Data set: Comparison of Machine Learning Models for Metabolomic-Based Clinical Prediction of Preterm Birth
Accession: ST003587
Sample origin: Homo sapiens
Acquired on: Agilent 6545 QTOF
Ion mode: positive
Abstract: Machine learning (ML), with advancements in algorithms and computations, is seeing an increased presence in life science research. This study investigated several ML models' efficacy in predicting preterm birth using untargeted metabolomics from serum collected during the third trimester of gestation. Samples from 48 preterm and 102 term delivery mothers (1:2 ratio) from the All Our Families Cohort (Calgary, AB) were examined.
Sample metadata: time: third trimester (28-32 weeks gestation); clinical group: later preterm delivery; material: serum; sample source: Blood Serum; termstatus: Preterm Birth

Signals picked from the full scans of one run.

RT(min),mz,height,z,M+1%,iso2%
12.98,437.192,1.2e3,1,30,-
12.98,107.966,1.1e3,-,-,-
12.98,539.367,4.8e2,-,-,-
12.98,617.473,4.0e2,-,-,-
13.00,517.384,4.9e2,-,-,-
13.00,441.296,3.7e2,-,-,-
13.00,398.218,3.5e2,-,-,-
13.00,337.104,3.3e2,-,-,-
13.02,354.193,4.4e2,-,-,-
13.02,379.916,3.8e2,-,-,-
13.03,269.207,3.4e2,-,-,-
13.05,429.403,4.9e2,-,-,-
13.05,388.210,3.9e2,-,-,-
13.05,186.981,1.0e3,-,-,-
13.05,100.956,5.1e2,-,-,-
13.05,122.097,4.3e2,-,-,-
13.06,98.961,1.3e3,-,-,-
13.06,469.387,6.2e2,-,-,-
13.06,126.967,4.2e2,-,-,-
13.06,243.884,4.1e2,-,-,-
13.06,143.959,1.3e3,-,-,-
13.06,99.969,7.6e2,-,-,-
13.06,139.987,5.1e2,-,-,-
13.06,430.912,3.9e2,-,-,-
13.06,145.985,3.5e2,-,-,-
13.07,145.955,6.4e2,-,-,-
13.07,140.995,5.8e2,-,-,-
13.07,115.964,3.5e2,-,-,-
13.08,514.445,1.2e3,1,35,-
13.09,640.548,3.4e2,-,-,-
13.10,311.928,4.1e2,-,-,-
13.10,489.353,9.7e2,1,33,-
13.10,535.334,8.8e2,-,-,-
13.10,619.485,4.1e2,-,-,-
13.11,639.455,1.3e3,-,-,-
13.11,515.367,5.3e2,-,-,-
13.11,543.399,5.2e2,-,-,-
13.11,511.336,4.5e2,-,-,-
13.11,140.068,1.3e3,-,-,-
13.11,243.941,1.3e3,-,-,-
13.11,633.468,7.4e2,-,-,-
13.11,541.384,6.2e2,-,-,-
13.11,493.324,5.2e2,-,-,-
13.11,457.325,4.2e2,-,-,-
13.11,565.383,3.7e2,-,-,-
13.11,495.340,3.6e2,-,-,-
13.12,557.378,1.5e3,1,27,-
13.12,90.976,1.2e3,-,-,-
13.12,463.374,8.8e2,1,38,-
13.12,637.439,7.1e2,-,-,-
13.12,539.367,5.6e2,-,-,-
13.12,675.377,5.2e2,-,-,-
13.12,579.360,4.3e2,-,-,-
13.12,635.483,4.1e2,-,-,-
13.12,631.453,3.7e2,-,-,-
13.12,583.392,3.4e2,-,-,-
13.13,517.385,1.0e3,-,-,-
13.13,613.441,7.4e2,-,-,-
13.13,545.415,3.7e2,-,-,-
13.13,635.421,3.4e2,-,-,-
13.13,611.424,8.0e2,1,39,-
13.13,558.471,5.5e2,-,-,-
13.13,485.356,4.0e2,-,-,-
13.14,294.938,4.6e2,-,-,-
13.14,640.459,4.3e2,-,-,-
13.14,281.247,3.9e2,-,-,-
13.15,441.296,3.5e2,-,-,-
13.16,339.181,1.1e3,-,-,-
13.16,341.177,4.3e2,-,-,-
13.16,260.931,3.6e2,-,-,-
13.16,407.169,5.8e2,-,-,-
13.17,383.206,3.9e2,-,-,-
13.18,157.083,3.6e2,-,-,-
13.19,269.207,3.6e2,-,-,-
13.20,540.460,3.4e2,-,-,-
13.21,461.271,3.5e2,-,-,-
13.23,460.268,1.2e3,-,-,-
13.23,145.985,4.4e2,-,-,-
13.36,122.097,4.9e2,-,-,-
13.37,617.473,3.4e2,-,-,-
13.39,564.430,4.2e2,-,-,-
13.40,585.408,4.0e2,-,-,-
13.41,269.208,3.6e2,-,-,-
13.43,366.138,3.3e2,-,-,-
13.48,409.234,4.5e2,-,-,-
13.50,517.384,3.6e2,-,-,-
13.53,430.912,4.3e2,-,-,-
13.55,515.370,4.2e2,-,-,-
13.59,563.427,4.0e2,-,-,-
13.61,147.952,3.2e2,-,-,-
13.66,269.208,3.7e2,-,-,-
13.71,105.953,9.3e2,-,-,-
13.71,294.938,4.2e2,-,-,-
13.76,365.135,1.5e3,-,-,-
13.78,90.976,4.1e2,-,-,-
13.79,101.071,3.6e2,-,-,-
13.79,591.458,3.5e2,-,-,-
13.89,244.885,3.8e2,-,-,-
13.90,337.104,5.1e2,-,-,-
13.97,75.945,3.5e2,-,-,-
13.98,633.148,6.7e2,1,53,-
14.06,595.491,4.4e2,-,-,-
14.06,651.412,3.5e2,-,-,-
14.07,639.454,7.1e2,-,-,-
14.08,542.477,1.8e3,1,33,-
14.08,640.549,1.5e3,1,49,-
14.08,382.224,7.6e2,-,-,-
14.08,450.211,4.9e2,-,-,-
14.08,140.068,3.6e2,-,-,-
14.08,541.383,4.8e2,-,-,-
14.09,494.564,6.3e2,-,-,-
14.09,341.198,6.3e2,-,-,-
14.09,461.271,3.3e2,-,-,-
14.09,427.244,3.7e2,-,-,-
14.12,86.941,3.4e2,-,-,-
14.16,366.137,3.3e2,-,-,-
14.16,252.973,3.3e2,-,-,-
14.19,294.938,4.1e2,-,-,-
14.19,441.403,3.6e2,-,-,-
14.20,418.328,4.5e2,-,-,-
14.22,523.599,5.2e2,-,-,-
14.27,323.883,3.8e2,-,-,-
14.31,91.008,3.7e2,-,-,-
14.32,306.894,3.7e2,-,-,-
14.38,522.595,1.3e3,-,-,-
14.38,619.488,6.0e2,-,-,-
14.41,413.265,6.1e2,-,-,-
14.41,323.883,3.4e2,-,-,-
14.42,90.976,4.6e2,-,-,-
14.42,64.016,3.4e2,-,-,-
14.44,269.208,4.0e2,-,-,-
14.47,393.296,9.0e2,-,-,-
14.51,144.962,3.4e2,-,-,-
14.54,629.233,5.2e2,-,-,-
14.56,299.138,8.0e2,-,-,-
14.56,641.189,4.3e2,-,-,-
14.56,584.261,7.4e2,-,-,-
14.56,284.115,5.2e2,-,-,-
14.57,607.250,3.9e2,-,-,-
14.60,617.473,4.1e2,-,-,-
14.62,388.210,6.2e2,-,-,-
14.68,642.565,5.9e2,-,-,-
14.69,86.941,5.0e2,-,-,-
14.70,118.086,4.9e2,-,-,-
14.72,99.512,4.5e2,-,-,-
14.72,144.962,4.4e2,-,-,-
14.73,187.983,7.6e2,-,-,-
14.73,247.877,3.5e2,-,-,-
14.73,84.946,1.7e3,-,-,-
14.73,205.968,7.4e2,-,-,-
14.73,102.954,7.1e2,-,-,-
14.73,59.930,4.3e2,-,-,-
14.74,252.972,5.1e2,-,-,-
14.74,101.964,1.8e3,-,-,-
14.74,113.947,7.1e2,-,-,-
14.74,125.972,6.0e2,-,-,-
14.74,246.880,4.5e2,-,-,-
14.74,83.996,4.5e2,-,-,-
14.74,79.997,4.1e2,-,-,-
14.75,91.008,2.1e3,-,-,-
14.75,141.983,1.7e3,-,-,-
14.75,286.906,1.4e3,-,-,-
14.75,128.963,1.0e3,-,-,-
14.75,188.978,9.8e2,-,-,-
14.75,112.018,6.6e2,-,-,-
14.75,70.495,6.0e2,-,-,-
14.75,165.991,4.8e2,-,-,-
14.75,92.503,1.6e3,-,-,-
14.75,138.980,1.2e3,-,-,-
14.75,117.959,1.1e3,-,-,-
14.75,92.006,1.1e3,-,-,-
14.75,215.889,3.4e2,-,-,-
14.76,142.991,1.5e3,-,-,-
14.76,162.945,1.3e3,-,-,-
14.76,87.936,1.1e3,-,-,-
14.76,78.999,1.1e3,-,-,-
14.76,57.934,1.0e3,-,-,-
14.76,93.503,5.0e2,-,-,-
14.76,453.783,3.7e2,-,-,-
14.77,116.952,1.7e3,-,-,-
14.77,75.945,7.4e2,-,-,-
14.77,147.952,6.7e2,-,-,-
14.77,71.492,4.9e2,-,-,-
14.77,146.955,3.5e2,-,-,-
14.77,111.020,1.5e3,-,-,-
14.77,116.972,7.0e2,-,-,-
14.77,97.953,4.4e2,-,-,-
14.77,494.811,3.3e2,-,-,-
14.78,71.990,8.8e2,-,-,-
14.78,74.938,5.2e2,-,-,-
14.78,204.972,4.5e2,-,-,-
14.79,100.076,7.5e2,-,-,-
14.79,415.210,3.9e2,-,-,-
14.79,296.294,3.5e2,-,-,-
14.80,163.075,4.0e2,-,-,-
14.81,753.352,3.8e2,-,-,-
14.82,263.237,6.7e2,-,-,-
14.83,299.257,1.3e3,1,25,-
14.83,642.564,3.3e2,-,-,-
14.84,253.252,5.4e2,-,-,-
